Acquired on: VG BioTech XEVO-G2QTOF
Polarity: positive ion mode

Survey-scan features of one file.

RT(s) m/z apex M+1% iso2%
113 113.035 9.7e2 - -
113 124.041 5.6e2 - -
114 198.045 1.1e3 - -
114 539.174 8.3e2 - -
114 173.139 5.6e2 - -
114 241.160 1.0e3 - -
114 491.969 3.9e2 - -
114 286.093 3.9e2 - -
114 158.961 5.5e2 - -
114 613.169 4.7e2 - -
114 148.047 4.4e2 - -
115 613.154 5.1e2 - -
115 157.011 3.9e2 - -
115 166.073 6.8e2 - -
115 127.039 6.4e2 - -
115 248.115 5.8e2 - -
115 182.983 3.9e2 - -
115 145.049 6.6e2 - -
115 116.071 4.0e2 - -
115 307.586 4.4e2 - -
115 372.111 4.4e2 - -
115 470.113 9.5e2 - -
115 175.086 4.4e2 - -
115 184.084 4.2e2 - -
115 322.037 4.0e2 - -
115 380.039 8.9e2 - -
115 470.106 6.6e2 - -
115 210.061 5.6e2 - -
115 85.029 3.9e2 - -
115 139.003 4.7e2 - -
115 122.067 4.4e2 - -
115 323.041 4.3e2 - -
116 130.053 7.3e2 - -
116 381.047 6.7e2 - -
116 128.073 4.6e2 - -
116 138.092 8.9e2 - -
116 355.071 5.9e2 - -
116 410.048 4.6e2 - -
116 210.063 7.8e2 - -
116 142.049 4.5e2 - -
